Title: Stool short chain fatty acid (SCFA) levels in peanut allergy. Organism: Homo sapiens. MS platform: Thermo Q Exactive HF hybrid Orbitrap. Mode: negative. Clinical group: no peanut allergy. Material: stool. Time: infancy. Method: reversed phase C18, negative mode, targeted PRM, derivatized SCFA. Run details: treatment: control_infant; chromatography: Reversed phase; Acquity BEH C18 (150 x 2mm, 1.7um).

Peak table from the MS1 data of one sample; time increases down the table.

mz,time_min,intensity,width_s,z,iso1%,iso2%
360.8581,7.51,5.0e3,7,-,-,-
389.1800,7.52,8.9e3,16,-,-,-
365.1609,7.52,8.3e3,5,-,-,-
165.8936,7.52,8.2e3,63,-,-,-
226.8998,7.52,5.5e3,4,-,-,-
315.8641,7.52,5.3e3,3,-,-,-
153.9324,7.52,5.1e3,9,-,-,-
174.9136,7.53,1.4e4,19,-,-,-
385.8802,7.53,5.1e3,3,-,-,-
188.8870,7.53,5.8e3,30,-,-,-
165.0549,7.53,5.8e3,11,-,-,-
205.0115,7.53,5.7e3,8,-,-,-
193.9262,7.53,4.8e3,6,-,-,-
171.8312,7.54,6.0e3,3,-,-,-
232.7637,7.54,5.0e3,5,-,-,-
216.8984,7.54,5.5e3,17,-,-,-
192.0661,7.55,6.3e3,5,-,-,-
285.1346,7.56,5.1e3,6,-,-,-
286.9700,7.56,9.4e3,66,-,-,-
285.0804,7.56,6.3e3,10,-,-,-
291.8748,7.56,5.2e3,6,-,-,-
217.1079,7.57,4.8e3,3,-,-,-
283.1011,7.57,1.1e4,15,-,-,-
180.8117,7.57,5.0e3,2,-,-,-
468.8972,7.57,6.5e3,7,-,-,-
464.8789,7.58,5.5e3,13,-,-,-
203.1476,7.59,2.0e4,2,-,-,-
216.9283,7.59,4.9e3,1,-,-,-
241.1081,7.59,4.8e3,6,-,-,-
371.1538,7.59,5.1e3,13,-,-,-
236.9363,7.59,4.7e3,11,-,-,-
196.0246,7.60,9.9e3,4,-,-,-
226.9004,7.60,5.4e3,22,-,-,-
301.9346,7.60,4.9e3,5,-,-,-
202.9605,7.60,5.0e3,20,-,-,-
208.0360,7.60,4.7e3,2,-,-,-
171.8311,7.61,6.1e3,3,-,-,-
181.9313,7.61,5.7e3,11,-,-,-
386.8626,7.61,5.6e3,10,-,-,-
245.1394,7.61,5.0e3,2,-,-,-
168.8355,7.61,6.5e3,30,-,-,-
369.8612,7.61,6.4e3,27,-,-,-
387.8760,7.61,5.7e3,30,-,-,-
207.0507,7.61,5.0e3,17,-,-,-
279.9548,7.62,9.8e3,66,-,-,-
313.1119,7.63,8.7e3,14,-,-,-
200.1288,7.63,4.8e3,5,-,-,-
171.8312,7.63,7.4e3,3,-,-,-
187.8882,7.63,5.1e3,3,-,-,-
179.0343,7.64,9.2e3,28,-,-,-
261.8925,7.64,8.3e3,26,-,-,-
219.8624,7.64,5.1e3,5,-,-,-
154.9457,7.64,5.0e3,4,-,-,-
244.9602,7.64,6.0e3,12,-,-,-
259.9095,7.64,4.8e3,8,-,-,-
182.8994,7.65,1.3e4,67,-,-,-
271.1190,7.65,5.6e3,22,-,-,-
234.9341,7.65,5.4e3,2,-,-,-
156.0657,7.65,5.2e3,6,-,-,-
385.1332,7.65,5.0e3,2,-,-,-
240.0448,7.65,5.6e3,2,-,-,-
360.8582,7.65,5.2e3,7,-,-,-
196.8943,7.65,4.7e3,3,-,-,-
389.8920,7.66,4.9e3,3,-,-,-
192.0661,7.67,5.6e3,15,-,-,-
316.8751,7.67,5.3e3,3,-,-,-
187.0606,7.67,5.1e3,8,-,-,-
433.8371,7.67,4.8e3,7,-,-,-
239.0536,7.67,4.8e3,5,-,-,-
267.9089,7.68,8.4e3,65,-,-,-
160.9143,7.68,8.4e3,1,-,-,-
387.8760,7.68,5.8e3,20,-,-,-
417.9254,7.68,5.2e3,5,-,-,-
174.9964,7.68,1.4e4,25,-,-,-
289.0931,7.68,1.1e4,18,-,-,-
219.9498,7.68,7.0e3,31,-,-,-
171.8309,7.68,6.2e3,3,-,-,-
385.8801,7.68,4.9e3,4,-,-,-
236.0960,7.68,6.6e3,8,-,-,-
462.8797,7.68,5.7e3,16,-,-,-
322.8932,7.68,5.1e3,4,-,-,-
228.9939,7.69,1.1e4,59,-,-,-
314.9243,7.69,5.8e3,13,-,-,-
153.9324,7.69,4.8e3,5,-,-,-
166.9425,7.70,5.3e3,5,-,-,-
190.0140,7.70,9.5e3,5,-,-,-
171.0193,7.70,5.5e3,7,-,-,-
205.0115,7.70,5.0e3,9,-,-,-
242.8748,7.71,7.5e3,17,-,-,-
171.8313,7.71,6.0e3,2,-,-,-
387.1489,7.71,4.8e3,3,-,-,-
267.8870,7.71,6.1e3,38,-,-,-
169.8329,7.72,1.7e4,61,-,-,-
385.1695,7.72,1.2e4,3,-,-,-
197.0814,7.72,5.8e3,21,-,-,-
343.8939,7.72,5.2e3,7,-,-,-
207.0507,7.72,4.9e3,9,-,-,-
239.1288,7.72,4.9e3,2,-,-,-
167.8359,7.72,2.2e4,62,-,-,-
201.0764,7.72,5.0e3,30,-,-,-
189.1126,7.73,7.2e3,24,-,-,-
345.9020,7.73,5.2e3,9,-,-,-
328.1308,7.73,5.1e3,3,-,-,-
285.0804,7.73,5.4e3,3,-,-,-
153.9324,7.73,5.0e3,2,-,-,-
235.9903,7.74,9.7e3,29,-,-,-
263.8895,7.74,5.7e3,43,-,-,-
283.1189,7.74,5.3e3,3,-,-,-
216.9282,7.74,5.2e3,15,-,-,-
171.8305,7.74,7.2e3,5,-,-,-
311.1503,7.75,7.8e3,7,-,-,-
398.8869,7.75,5.3e3,35,-,-,-
222.0518,7.76,6.0e3,4,-,-,-
266.0785,7.76,4.9e3,2,-,-,-
287.0446,7.76,9.4e3,3,-,-,-
223.0281,7.76,7.8e3,3,-,-,-
244.8975,7.76,5.3e3,4,-,-,-
169.0498,7.76,5.3e3,19,-,-,-
174.9142,7.77,1.5e4,4,-,-,-
420.8416,7.77,1.3e4,65,-,-,-
235.8616,7.77,9.2e3,4,-,-,-
324.9428,7.77,8.8e3,66,-,-,-
171.8314,7.77,7.9e3,2,-,-,-
241.0388,7.77,7.2e3,3,-,-,-
283.0687,7.77,6.1e3,3,-,-,-
156.9149,7.77,5.6e3,30,-,-,-
315.8640,7.77,5.3e3,19,-,-,-
343.8938,7.77,5.2e3,12,-,-,-
202.9179,7.77,5.2e3,11,-,-,-
300.0628,7.77,5.1e3,2,-,-,-
309.1533,7.77,5.0e3,7,-,-,-
312.8851,7.77,4.8e3,2,-,-,-
180.9296,7.77,8.1e3,6,-,-,-
193.0501,7.77,5.6e3,4,-,-,-
488.8290,7.77,5.3e3,24,-,-,-
297.0803,7.78,1.3e4,14,-,-,-
201.9057,7.78,1.2e4,46,-,-,-
356.8309,7.78,6.4e3,16,-,-,-
344.1257,7.78,5.9e3,9,-,-,-
389.8919,7.78,5.1e3,7,-,-,-
291.8748,7.78,5.0e3,4,-,-,-
236.9362,7.78,5.0e3,15,-,-,-
207.8775,7.78,4.7e3,3,-,-,-
157.0862,7.78,6.2e3,38,-,-,-
202.9605,7.79,5.3e3,3,-,-,-
187.0606,7.79,4.7e3,7,-,-,-
204.9019,7.80,5.0e3,7,-,-,-
384.8849,7.80,6.1e3,26,-,-,-
417.9255,7.80,5.4e3,17,-,-,-
273.9235,7.80,5.0e3,14,-,-,-
173.1176,7.81,5.8e3,12,-,-,-
286.9123,7.81,5.3e3,15,-,-,-
213.1129,7.82,7.0e3,41,-,-,-
166.9425,7.82,6.2e3,4,-,-,-
255.0333,7.82,5.7e3,11,-,-,-
291.8747,7.82,5.1e3,4,-,-,-
257.1396,7.82,1.3e4,21,-,-,-
229.1443,7.82,8.1e3,14,-,-,-
180.9287,7.82,7.9e3,11,-,-,-
241.1081,7.82,5.3e3,20,-,-,-
174.9137,7.83,1.4e4,11,-,-,-
379.9222,7.83,7.6e3,64,-,-,-
185.9682,7.83,7.2e3,4,-,-,-
204.9663,7.83,5.5e3,3,-,-,-
235.8608,7.83,8.8e3,11,-,-,-
468.8971,7.83,6.0e3,14,-,-,-
385.1695,7.83,5.7e3,2,-,-,-
239.1288,7.83,5.3e3,4,-,-,-
288.9148,7.83,5.3e3,6,-,-,-
312.9356,7.83,5.2e3,14,-,-,-
321.9428,7.83,4.8e3,4,-,-,-
188.8870,7.84,8.3e3,5,-,-,-
198.0788,7.84,6.1e3,8,-,-,-
385.8802,7.84,6.0e3,7,-,-,-
222.9059,7.84,5.9e3,13,-,-,-
345.1551,7.84,5.5e3,2,-,-,-
259.9094,7.84,4.9e3,7,-,-,-
190.0140,7.84,7.2e3,6,-,-,-
329.1066,7.85,1.7e4,8,-,-,-
250.8875,7.85,1.1e4,67,-,-,-
365.8894,7.85,8.9e3,17,-,-,-
179.9020,7.85,5.8e3,22,-,-,-
295.9055,7.85,5.1e3,9,-,-,-
204.9562,7.85,5.5e3,18,-,-,-
235.9902,7.86,9.3e3,16,-,-,-
366.8750,7.86,5.6e3,2,-,-,-
341.1429,7.86,2.1e4,19,-,-,-
252.0989,7.86,7.7e3,3,-,-,-
463.8964,7.87,6.9e3,57,-,-,-
187.0606,7.87,6.8e3,8,-,-,-
171.8307,7.87,5.6e3,2,-,-,-
444.8913,7.87,5.0e3,4,-,-,-
309.8566,7.87,8.3e3,48,-,-,-
204.9662,7.87,5.0e3,8,-,-,-
193.9317,7.88,4.9e3,9,-,-,-
387.1148,7.88,4.9e3,9,-,-,-
373.9054,7.88,4.8e3,3,-,-,-
339.1273,7.88,7.9e3,24,-,-,-
341.1794,7.88,5.3e3,15,-,-,-
156.0657,7.90,5.2e3,7,-,-,-
321.9427,7.90,5.1e3,11,-,-,-
193.0500,7.90,5.0e3,5,-,-,-
343.0898,7.90,4.7e3,2,-,-,-
171.1019,7.91,1.5e4,33,-,-,-
395.1149,7.91,5.1e3,7,-,-,-
216.8984,7.91,4.9e3,10,-,-,-
328.1307,7.92,7.6e3,10,-,-,-
292.8706,7.92,7.1e3,64,-,-,-
165.0549,7.92,5.8e3,17,-,-,-
291.0829,7.92,5.6e3,9,-,-,-
245.1029,7.92,4.8e3,9,-,-,-
363.8698,7.92,8.1e3,67,-,-,-
182.9209,7.92,7.6e3,60,-,-,-
189.9206,7.92,7.1e3,59,-,-,-
265.1481,7.92,6.5e3,39,-,-,-
193.9261,7.92,5.7e3,13,-,-,-
187.8881,7.92,5.6e3,8,-,-,-
247.0835,7.92,5.4e3,2,-,-,-
389.8919,7.92,5.0e3,10,-,-,-
190.9467,7.93,9.0e3,24,-,-,-
424.8186,7.93,5.1e3,6,-,-,-
222.8989,7.93,4.9e3,3,-,-,-
236.8872,7.93,4.7e3,3,-,-,-
182.8960,7.93,7.0e3,14,-,-,-
345.1551,7.94,5.7e3,9,-,-,-
188.8870,7.94,5.3e3,2,-,-,-
286.9122,7.94,5.1e3,2,-,-,-
202.1161,7.94,1.4e4,10,-,-,-
171.8310,7.94,5.3e3,1,-,-,-
186.9386,7.94,5.2e3,3,-,-,-
223.0949,7.94,2.0e4,10,-,-,-
207.0506,7.94,5.3e3,3,-,-,-
181.9312,7.94,5.2e3,8,-,-,-
171.8309,7.95,7.3e3,4,-,-,-
242.8748,7.95,7.2e3,13,-,-,-
358.1778,7.95,4.8e3,4,-,-,-
325.1117,7.96,1.1e4,14,-,-,-
223.0914,7.96,1.1e4,3,-,-,-
298.1297,7.96,8.6e3,12,-,-,-
206.0067,7.96,7.1e3,3,-,-,-
337.8892,7.96,6.1e3,41,-,-,-
175.9926,7.96,8.4e3,4,-,-,-
242.0337,7.96,6.4e3,4,-,-,-
194.9460,7.96,6.2e3,10,-,-,-
184.8947,7.96,5.6e3,2,-,-,-
231.0873,7.96,4.7e3,3,-,-,-
184.0244,7.97,6.3e3,3,-,-,-
303.2179,7.97,5.7e3,1,-,-,-
173.9956,7.97,2.0e4,3,-,-,-
267.8481,7.97,9.5e3,65,-,-,-
325.1660,7.97,6.8e3,6,-,-,-
174.9963,7.98,1.4e4,15,-,-,-
227.1286,7.98,5.0e3,4,-,-,-
299.1494,7.99,7.6e3,26,-,-,-
433.8370,7.99,5.6e3,17,-,-,-
286.9123,7.99,4.8e3,3,-,-,-
207.9183,7.99,5.1e3,3,-,-,-
299.0959,7.99,1.5e4,6,-,-,-
168.8354,7.99,4.9e3,5,-,-,-
171.8313,8.00,7.8e3,4,-,-,-
202.9179,8.00,5.4e3,14,-,-,-
185.0812,8.01,1.9e4,5,-,-,-
326.1878,8.01,1.4e4,26,-,-,-
165.0549,8.01,5.7e3,5,-,-,-
168.0295,8.01,9.4e3,29,-,-,-
198.0788,8.02,5.3e3,4,-,-,-
387.1147,8.02,4.7e3,2,-,-,-
210.0404,8.02,4.9e3,6,-,-,-
245.1393,8.03,6.4e3,5,-,-,-
261.8511,8.03,1.3e4,65,-,-,-
379.1564,8.03,8.1e3,23,-,-,-
180.9297,8.03,7.9e3,7,-,-,-
393.1722,8.03,7.6e3,25,-,-,-
469.9134,8.03,7.5e3,50,-,-,-
358.8612,8.03,5.7e3,20,-,-,-
268.8685,8.03,4.8e3,3,-,-,-
174.9142,8.04,1.5e4,12,-,-,-
159.1018,8.04,1.4e4,13,-,-,-
344.1620,8.04,1.2e4,14,-,-,-
198.0402,8.04,8.2e3,1,-,-,-
314.9242,8.04,6.5e3,7,-,-,-
196.8942,8.04,6.1e3,11,-,-,-
156.0657,8.04,5.2e3,5,-,-,-
297.1167,8.04,5.2e3,3,-,-,-
187.0137,8.04,6.1e3,4,-,-,-
197.0813,8.04,5.9e3,4,-,-,-
345.9019,8.04,5.5e3,9,-,-,-
345.8644,8.04,5.4e3,16,-,-,-
324.8825,8.06,1.2e4,33,-,-,-
166.0137,8.06,8.2e3,7,-,-,-
329.8387,8.06,7.7e3,38,-,-,-
188.8870,8.06,5.6e3,4,-,-,-
246.8864,8.06,1.9e4,58,-,-,-
312.1722,8.06,1.6e4,23,-,-,-
463.8962,8.06,9.5e3,3,-,-,-
391.8972,8.06,7.1e3,23,-,-,-
313.1235,8.07,2.2e4,4,-,-,-
289.1000,8.07,2.0e4,5,-,-,-
224.2131,8.07,2.0e4,4,-,-,-
361.9984,8.07,1.7e4,3,-,-,-
160.9145,8.07,1.1e4,5,-,-,-
440.8894,8.07,2.2e4,4,-,-,-
174.9963,8.07,1.6e4,5,-,-,-
263.1563,8.07,1.6e4,3,-,-,-
400.9096,8.07,1.4e4,6,-,-,-
395.0201,8.08,2.0e4,4,-,-,-
341.1547,8.08,1.9e4,4,-,-,-
459.1580,8.08,1.8e4,2,-,-,-
401.0276,8.08,1.6e4,5,-,-,-
225.5721,8.08,1.5e4,3,-,-,-
366.0351,8.08,1.5e4,3,-,-,-
318.9998,8.08,1.4e4,4,-,-,-
220.9127,8.08,1.4e4,16,-,-,-
159.9810,8.08,1.2e4,3,-,-,-
427.9885,8.09,2.0e4,5,-,-,-
263.0050,8.09,1.5e4,4,-,-,-
357.1861,8.10,1.9e4,4,-,-,-
305.0336,8.11,2.0e4,5,-,-,-
448.2034,8.11,1.8e4,4,-,-,-
361.8725,8.11,2.1e4,6,-,-,-
253.9551,8.11,2.1e4,3,-,-,-
484.1802,8.11,1.7e4,2,-,-,-
333.0349,8.11,1.5e4,3,-,-,-
172.0971,8.11,1.1e4,5,-,-,-
290.0761,8.12,1.7e4,2,-,-,-
399.9200,8.12,1.6e4,3,-,-,-
316.8970,8.12,1.3e4,2,-,-,-
182.8994,8.12,1.1e4,6,-,-,-
299.0961,8.12,9.5e3,4,-,-,-
208.0722,8.12,2.0e4,1,-,-,-
364.1344,8.12,1.2e4,2,-,-,-
429.8601,8.12,9.7e3,4,-,-,-
176.8165,8.12,1.8e4,14,-,-,-
265.8898,8.12,1.5e4,4,-,-,-
268.0940,8.12,9.9e3,2,-,-,-
318.9791,8.13,1.6e4,2,-,-,-
341.1429,8.13,1.6e4,6,-,-,-
160.9346,8.13,1.2e4,4,-,-,-
232.9314,8.13,1.2e4,4,-,-,-
297.9008,8.13,1.2e4,5,-,-,-
317.8924,8.13,5.9e3,3,-,-,-
320.9770,8.13,1.1e4,1,-,-,-
339.9088,8.13,9.7e3,3,-,-,-
282.9364,8.13,9.5e3,1,-,-,-
309.8702,8.13,7.0e3,3,-,-,-
322.8869,8.14,1.0e4,4,-,-,-
160.9146,8.14,8.7e3,5,-,-,-
271.1013,8.14,7.8e3,2,-,-,-
287.9059,8.14,6.4e3,3,-,-,-
294.8852,8.14,6.2e3,2,-,-,-
200.9191,8.14,5.7e3,3,-,-,-
216.9368,8.14,1.5e4,70,-,-,-
174.9975,8.14,1.2e4,2,-,-,-
320.9038,8.14,1.0e4,2,-,-,-
151.0391,8.14,8.4e3,3,-,-,-
255.8222,8.14,8.0e3,2,-,-,-
225.9155,8.14,7.6e3,3,-,-,-
165.0549,8.14,7.5e3,3,-,-,-
255.9506,8.14,5.5e3,2,-,-,-
167.8359,8.15,1.1e4,4,-,-,-
257.8192,8.15,7.6e3,1,-,-,-
202.9860,8.15,7.3e3,2,-,-,-
249.9345,8.15,6.0e3,2,-,-,-
230.8997,8.15,8.9e3,4,-,-,-
223.9021,8.15,8.0e3,2,-,-,-
196.9213,8.15,7.8e3,3,-,-,-
154.0136,8.15,6.2e3,2,-,-,-
209.8333,8.16,8.9e3,3,-,-,-
344.1620,8.16,6.6e3,2,-,-,-
179.9020,8.16,5.2e3,2,-,-,-
163.8965,8.16,1.7e4,5,-,-,-
370.8868,8.16,1.4e4,69,-,-,-
257.9190,8.16,1.3e4,4,-,-,-
420.8414,8.16,1.1e4,4,-,-,-
298.8874,8.16,1.1e4,5,-,-,-
235.8613,8.16,1.0e4,4,-,-,-
275.9062,8.16,8.8e3,3,-,-,-
325.1117,8.16,5.8e3,1,-,-,-
185.1176,8.16,5.2e3,1,-,-,-
265.9105,8.16,1.5e4,5,-,-,-
359.8714,8.16,1.1e4,4,-,-,-
228.1253,8.16,1.0e4,2,-,-,-
333.8984,8.16,1.0e4,3,-,-,-
329.8388,8.16,8.6e3,3,-,-,-
309.8565,8.16,7.6e3,2,-,-,-
438.8744,8.16,7.3e3,2,-,-,-
274.9603,8.16,7.0e3,3,-,-,-
166.9259,8.16,6.9e3,4,-,-,-
210.9497,8.16,6.1e3,2,-,-,-
244.8879,8.16,5.6e3,2,-,-,-
320.8864,8.16,5.5e3,2,-,-,-
298.9435,8.17,1.5e4,5,-,-,-
244.9476,8.17,1.0e4,4,-,-,-
154.9227,8.17,9.5e3,5,-,-,-
292.1282,8.17,9.3e3,2,-,-,-
174.0013,8.17,6.3e3,2,-,-,-
198.0788,8.17,5.5e3,2,-,-,-
165.8936,8.17,5.5e3,2,-,-,-
265.1091,8.17,1.7e4,2,-,-,-
159.1018,8.17,1.6e4,5,-,-,-
